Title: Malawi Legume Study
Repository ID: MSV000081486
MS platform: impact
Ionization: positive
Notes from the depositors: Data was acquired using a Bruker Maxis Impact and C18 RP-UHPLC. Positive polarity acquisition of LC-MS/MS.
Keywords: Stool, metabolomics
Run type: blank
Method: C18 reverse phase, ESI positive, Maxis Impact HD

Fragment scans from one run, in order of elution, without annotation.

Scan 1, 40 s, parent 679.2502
mz = [667.724,635.921,605.447,587.764,558.026,551.055,490.155,444.843,391.002,376.220,374.832,367.142,366.134,365.134,363.259,341.196,338.109,337.105,335.069,306.973,243.945,187.057]
intensity = [8,7,8,7,7,12,8,8,10,9,9,6,38,100,7,6,12,44,9,13,8,8]

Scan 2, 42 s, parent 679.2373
mz = [624.988,596.870,565.441,542.368,509.210,507.155,505.503,504.043,496.958,485.841,476.930,409.907,366.143,365.134,365.090,337.108,336.881,314.109,309.051,276.920,257.099,177.052]
intensity = [7,7,6,5,5,5,6,5,8,6,6,6,37,100,7,61,5,6,11,6,8,6]

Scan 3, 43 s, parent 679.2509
mz = [652.734,622.037,604.899,562.750,549.019,512.845,467.006,428.874,419.914,399.983,375.953,368.663,367.134,366.140,365.135,361.268,338.972,338.107,337.103,298.932,229.892,83.023]
intensity = [7,9,8,9,7,7,7,7,9,7,10,7,10,30,100,7,11,9,37,7,8,9]

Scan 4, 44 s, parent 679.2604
mz = [622.020,597.929,590.809,561.430,553.137,532.538,526.904,512.299,491.490,488.047,474.984,454.856,405.932,366.138,365.860,365.137,363.182,347.093,338.111,337.104,140.070,98.099]
intensity = [7,9,9,7,7,8,9,12,8,12,7,7,6,22,7,100,7,7,29,71,8,9]

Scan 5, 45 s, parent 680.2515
mz = [668.997,616.859,549.862,515.868,503.948,499.075,496.449,491.368,475.891,452.954,436.998,435.417,428.294,366.139,365.135,364.953,338.107,338.068,337.103,309.851,161.996,123.996]
intensity = [7,8,9,6,8,7,6,9,7,7,6,9,8,31,100,12,19,7,60,7,6,7]

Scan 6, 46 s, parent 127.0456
mz = [122.023,109.028,84.958,80.050]
intensity = [27,12,100,19]

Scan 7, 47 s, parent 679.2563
mz = [632.055,600.799,585.024,553.048,523.566,496.862,466.863,420.470,392.859,367.151,366.128,365.138,353.931,342.839,337.100,336.744,331.183,328.919,326.017,290.887,280.868,233.959]
intensity = [8,8,7,7,7,9,6,10,7,17,21,100,7,7,36,9,8,6,7,9,10,6]

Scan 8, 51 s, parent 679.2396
mz = [632.141,614.070,572.457,547.847,545.560,542.185,531.937,518.902,499.013,484.060,368.123,367.135,366.425,366.137,365.137,338.105,337.103,319.046,291.839,269.119,262.885,203.052]
intensity = [5,6,8,8,7,7,10,6,7,6,5,6,7,20,100,10,22,5,10,5,7,7]

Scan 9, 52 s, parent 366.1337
mz = [366.136,363.159,361.179,355.209,337.199,332.200,323.199,275.153,260.944,257.878,255.077,242.152,232.062,192.993,185.039,164.984,159.045,139.117,123.082,83.089]
intensity = [100,19,30,18,15,25,27,27,27,21,23,24,15,19,24,22,51,31,20,20]

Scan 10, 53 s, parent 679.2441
mz = [594.327,580.819,579.246,574.877,567.103,558.931,546.015,536.445,508.901,479.928,452.938,413.422,402.455,367.145,366.140,365.194,365.136,338.100,337.105,248.020,231.990,217.065]
intensity = [5,6,7,9,7,5,8,6,8,6,7,7,7,14,32,8,100,23,79,6,9,7]

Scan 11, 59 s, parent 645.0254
mz = [622.037,618.935,591.878,577.011,555.452,553.585,544.923,543.002,533.347,527.830,525.575,517.010,508.944,507.447,501.011,450.907,415.045,354.034,337.101,326.073,316.964,140.064]
intensity = [100,65,79,70,67,67,56,72,60,58,56,67,56,56,93,70,86,67,56,74,56,58]

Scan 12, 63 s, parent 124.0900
mz = [114.962,107.063,107.021,84.960]
intensity = [86,62,83,100]

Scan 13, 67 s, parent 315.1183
mz = [150.061,149.059,105.033]
intensity = [11,100,11]

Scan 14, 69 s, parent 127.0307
mz = [112.964,102.956,99.044,84.975,84.960,84.943,81.034]
intensity = [18,22,22,22,100,20,16]

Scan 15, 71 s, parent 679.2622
mz = [636.169,578.707,561.538,545.896,544.889,527.324,489.880,476.937,473.903,463.300,451.870,438.927,403.065,379.859,366.135,365.137,365.079,365.060,359.962,338.115,337.104,329.994]
intensity = [8,8,7,7,13,12,13,7,10,7,10,7,11,7,24,100,13,8,7,32,25,7]

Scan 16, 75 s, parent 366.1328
mz = [360.058,357.223,347.329,342.934,337.200,337.155,336.195,335.052,315.013,285.169,283.008,259.240,252.983,229.947,197.013,195.979,160.996,105.034]
intensity = [65,68,56,79,59,59,47,62,79,53,94,79,88,82,100,94,85,82]

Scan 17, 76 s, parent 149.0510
mz = [128.018,127.011,116.002,106.994,106.036,105.034,95.046,79.955,77.040]
intensity = [7,11,8,12,14,100,10,14,21]

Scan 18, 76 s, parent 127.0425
mz = [127.039,108.041,102.970,100.075,97.991,84.961,84.940]
intensity = [100,3,4,4,3,16,3]

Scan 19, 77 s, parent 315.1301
mz = [177.021,150.064,149.060,105.033]
intensity = [2,17,100,15]

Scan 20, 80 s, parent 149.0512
mz = [130.006,128.037,122.018,107.084,106.032,105.034,105.012,99.004,97.987,77.037]
intensity = [13,18,11,13,15,100,11,18,15,18]

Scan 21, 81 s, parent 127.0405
mz = [127.037,110.021,102.969,102.950,84.960]
intensity = [100,4,6,8,34]

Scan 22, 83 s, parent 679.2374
mz = [677.340,661.014,622.029,621.352,596.602,580.971,571.859,563.027,548.877,546.051,513.185,498.750,466.349,430.942,367.138,366.139,365.135,351.901,338.112,337.104,331.944,211.039]
intensity = [6,7,7,9,7,6,8,8,6,7,8,5,5,7,6,14,100,5,8,53,5,10]

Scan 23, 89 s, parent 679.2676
mz = [646.258,632.690,599.871,564.472,522.151,517.788,486.945,482.982,447.959,443.773,382.827,366.148,365.134,365.087,356.027,340.224,338.100,337.194,337.107,323.032,243.114,202.956]
intensity = [9,9,8,7,12,5,6,7,9,6,7,16,100,10,7,6,11,6,34,7,9,7]

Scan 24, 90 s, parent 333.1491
mz = [325.860,314.041,297.191,284.029,269.122,267.118,250.930,203.062,197.004,192.871,187.008,177.028,170.970,159.009,151.065,150.061,149.058,145.102,105.032]
intensity = [2,2,3,2,3,2,3,3,2,2,3,3,2,3,2,15,100,3,10]

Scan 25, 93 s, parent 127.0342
mz = [124.033,110.013,109.024,108.043,104.969,102.969,86.100,84.961,84.043,81.030]
intensity = [20,17,16,13,13,14,20,100,11,20]

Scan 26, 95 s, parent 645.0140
mz = [645.017,643.285,624.202,592.246,556.829,553.591,534.063,531.423,530.004,526.132,511.946,504.451,495.374,490.465,482.939,471.768,448.932,437.117,416.942,347.867,337.106,245.986]
intensity = [100,53,47,58,69,44,71,60,47,44,56,69,51,44,47,53,60,51,44,49,93,67]

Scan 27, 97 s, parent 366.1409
mz = [357.221,341.877,326.340,324.049,323.042,322.052,318.916,305.017,300.013,259.004,208.101,201.989,136.014]
intensity = [38,36,89,44,100,71,56,38,67,80,58,49,69]

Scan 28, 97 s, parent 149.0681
mz = [122.023,107.950,105.033]
intensity = [15,14,100]

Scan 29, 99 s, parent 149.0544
mz = [146.075,132.001,131.044,130.089,122.105,107.956,105.031,104.007]
intensity = [19,22,15,12,11,19,100,13]

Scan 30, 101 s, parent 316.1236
mz = [150.061,149.060,105.034]
intensity = [14,100,14]

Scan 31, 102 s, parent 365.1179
mz = [337.203,335.089,333.885,331.017,312.922,297.888,296.994,283.076,280.950,274.944,272.908,266.048,257.929,235.865,234.121,215.027,201.014,191.015,163.033,160.067,152.993]
intensity = [62,100,53,42,47,87,49,51,56,69,42,60,42,69,56,51,67,71,49,67,40]

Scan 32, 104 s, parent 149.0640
mz = [144.979,132.003,127.017,121.958,106.074,105.032,98.998,88.951,88.013]
intensity = [10,18,16,8,14,100,15,9,12]

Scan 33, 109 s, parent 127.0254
mz = [112.959,102.968,98.016,84.962,81.032]
intensity = [15,9,18,100,12]

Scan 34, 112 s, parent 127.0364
mz = [127.040,112.940,99.046,84.959,84.043,82.065,80.049]
intensity = [100,8,8,31,5,5,10]

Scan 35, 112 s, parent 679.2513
mz = [657.981,621.984,575.457,552.964,511.150,452.999,421.045,399.076,381.024,380.895,367.135,366.141,365.134,340.112,338.111,337.102,335.069,257.915,243.100,235.130,215.959,168.036]
intensity = [6,8,6,7,6,5,7,10,5,5,6,29,100,8,33,70,7,9,6,9,9,8]

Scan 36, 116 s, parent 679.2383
mz = [622.019,557.781,545.906,541.977,540.370,524.269,509.110,506.892,505.914,488.440,465.955,416.457,386.964,369.163,366.140,365.137,348.395,340.112,338.107,337.104,332.919,141.817]
intensity = [7,8,9,10,11,9,9,9,9,6,8,10,7,6,27,82,9,8,17,100,9,6]

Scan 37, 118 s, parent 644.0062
mz = [644.008,640.996,623.032,602.006,552.194,519.388,515.883,511.286,486.834,461.049,443.961,440.358,396.013,373.098,354.891,333.036,332.154,331.222,283.982,247.050,215.026,149.060]
intensity = [100,11,7,14,15,8,9,7,8,7,9,7,8,10,9,8,10,7,7,10,9,10]

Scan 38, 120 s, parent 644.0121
mz = [644.013,641.016,583.097,537.889,514.961,500.983,500.103,486.949,471.199,458.995,458.422,430.765,426.916,362.964,345.010,338.112,334.416,331.157,286.991,231.132,215.019,145.049]
intensity = [100,5,6,7,5,6,5,6,8,7,9,5,5,5,7,6,6,5,12,6,4,5]

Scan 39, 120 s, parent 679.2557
mz = [565.529,539.539,507.885,504.942,498.828,498.224,421.849,413.974,367.127,366.134,365.137,365.082,361.064,344.901,340.935,340.831,338.103,337.106,328.110,297.997,291.982,206.999]
intensity = [6,7,7,9,5,7,7,5,5,16,100,9,6,7,6,6,11,47,7,6,8,6]

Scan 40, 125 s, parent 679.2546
mz = [603.222,602.080,595.209,592.261,571.564,563.446,542.401,520.801,440.915,426.085,405.077,385.082,384.439,368.198,366.146,365.132,364.174,338.113,337.100,311.804,188.833,83.022]
intensity = [5,4,4,4,5,4,6,5,4,5,4,4,4,4,11,100,4,9,46,4,5,4]

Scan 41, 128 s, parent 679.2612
mz = [676.307,671.112,649.670,633.148,581.449,574.656,557.973,551.812,498.882,488.958,468.092,427.785,400.074,381.130,366.140,365.133,337.792,337.746,337.109,318.018,313.941,198.908]
intensity = [7,7,6,7,8,6,6,6,6,6,6,7,7,6,14,100,7,9,68,9,6,6]

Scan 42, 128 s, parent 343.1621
mz = [341.241,303.007,282.898,268.978,251.034,249.180,225.976,196.947,182.998,163.076,160.986,157.016,125.087,118.058,105.033,95.017]
intensity = [9,6,5,8,6,7,8,6,11,100,5,6,12,10,45,5]

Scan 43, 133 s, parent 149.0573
mz = [149.059,122.016,117.054,105.033,97.004]
intensity = [100,4,3,26,3]

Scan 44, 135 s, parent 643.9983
mz = [606.120,594.052,580.625,553.827,532.568,529.511,528.950,528.749,521.465,508.421,438.021,407.021,362.849,362.169,361.885,359.947,349.029,331.958,295.005,252.903,208.962,152.066]
intensity = [58,48,48,52,64,58,62,52,52,60,64,52,70,56,100,56,52,58,56,58,46,64]

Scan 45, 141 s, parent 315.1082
mz = [150.063,149.060,105.033]
intensity = [14,100,16]

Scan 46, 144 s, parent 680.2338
mz = [677.947,601.207,597.372,582.293,581.032,554.943,511.793,473.046,426.921,407.046,367.142,366.151,365.132,365.035,353.201,338.107,337.103,337.039,321.122,278.885,262.973,172.064]
intensity = [7,10,6,6,6,5,9,5,6,6,11,12,100,5,5,10,31,6,5,6,8,6]

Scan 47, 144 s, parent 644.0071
mz = [644.013,628.758,569.822,564.902,537.012,514.818,485.078,483.001,465.017,447.459,422.875,422.697,418.686,370.933,337.106,288.079,255.110,240.007,232.931,227.077,183.957,171.149]
intensity = [100,7,6,7,7,7,10,10,6,6,9,6,7,6,15,7,6,6,7,6,8,13]

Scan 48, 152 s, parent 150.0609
mz = [150.061,132.000,122.018,109.102,107.051,106.040,105.034,98.974,90.898]
intensity = [94,34,34,28,37,33,100,37,31]

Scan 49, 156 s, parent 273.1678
mz = [273.167,245.021,228.961,222.996,220.138,220.067,212.103,207.017,196.018,192.961,155.069,153.034,147.005]
intensity = [100,5,8,7,11,7,5,7,6,7,6,9,5]

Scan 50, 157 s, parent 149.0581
mz = [149.060,134.053,106.038,105.033,98.981]
intensity = [100,2,2,15,1]

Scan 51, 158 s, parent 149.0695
mz = [110.054,108.058,106.047,105.034,95.049,77.038]
intensity = [16,17,26,100,13,13]

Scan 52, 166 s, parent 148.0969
mz = [131.077,118.781,105.032]
intensity = [11,11,100]

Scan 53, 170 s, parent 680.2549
mz = [649.537,643.448,577.426,562.936,527.594,524.673,500.949,489.296,466.988,460.797,417.174,375.087,366.146,366.096,365.134,338.101,337.105,270.100,234.996,218.963,206.951,150.070]
intensity = [6,5,5,5,8,7,5,6,8,5,5,7,15,6,100,7,63,8,5,5,5,5]

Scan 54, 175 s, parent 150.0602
mz = [137.995,134.012,127.000,110.084,110.008,105.034,88.011]
intensity = [31,22,26,17,14,100,21]

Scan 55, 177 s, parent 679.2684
mz = [622.033,584.508,575.935,565.875,546.855,527.045,521.496,442.057,375.980,366.143,365.270,365.135,363.165,344.092,338.111,337.099,329.767,320.893,193.113,189.071,126.038,83.021]
intensity = [12,15,9,13,9,9,11,10,9,38,11,100,10,12,17,68,17,10,9,13,9,10]

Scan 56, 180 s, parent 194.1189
mz = [194.120,188.236,182.988,168.943,165.112,152.979,136.930,135.094,135.044,129.106]
intensity = [100,8,9,7,10,10,9,6,25,9]

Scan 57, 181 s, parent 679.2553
mz = [669.311,559.097,555.465,490.469,483.062,467.911,466.994,388.882,385.032,369.123,366.131,365.135,338.108,337.102,320.115,304.209,303.973,250.985,213.124,189.003,187.987,82.944]
intensity = [6,7,7,7,10,10,6,6,6,7,20,100,11,42,6,11,7,11,7,7,6,6]

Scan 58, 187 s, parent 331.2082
mz = [331.207,329.197,329.071,312.065,305.117,302.944,287.947,249.021,243.992,231.990,230.962,215.024,207.051,186.998,185.165,181.042,179.007,151.028,150.063,149.060,124.085,105.032]
intensity = [66,7,2,2,2,3,3,3,4,3,3,3,2,3,2,2,3,4,6,100,3,9]

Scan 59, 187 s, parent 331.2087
mz = [331.209,329.190,317.832,315.130,287.064,279.044,273.032,262.946,237.053,208.960,177.010,176.092,150.063,149.059,149.018,144.048,105.044,105.037,79.054]
intensity = [100,11,3,2,2,2,2,2,4,2,3,2,12,84,2,2,3,2,2]

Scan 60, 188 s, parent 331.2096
mz = [331.209,329.197,276.956,268.142,213.897,199.023,181.074,151.097,150.064,149.059,149.021,117.092,110.069,106.028,105.030]
intensity = [94,8,2,3,2,3,3,2,9,100,3,3,2,2,4]

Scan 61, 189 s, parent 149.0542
mz = [141.055,128.022,126.995,121.977,114.032,105.033,95.051,83.082,80.946,77.036]
intensity = [21,20,21,26,23,100,14,14,14,23]

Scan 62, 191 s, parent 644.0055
mz = [644.009,612.193,603.882,598.832,578.229,575.586,559.040,558.964,535.731,531.505,521.211,509.943,474.879,436.961,403.038,369.043,359.166,337.104,299.144,196.978,156.982,136.073]
intensity = [100,13,8,9,10,9,9,10,7,14,10,7,10,10,9,8,9,9,7,10,7,8]

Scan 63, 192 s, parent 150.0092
mz = [150.013,132.003,122.019,121.028,105.033,101.017,97.991,88.017]
intensity = [28,9,30,11,100,9,8,8]
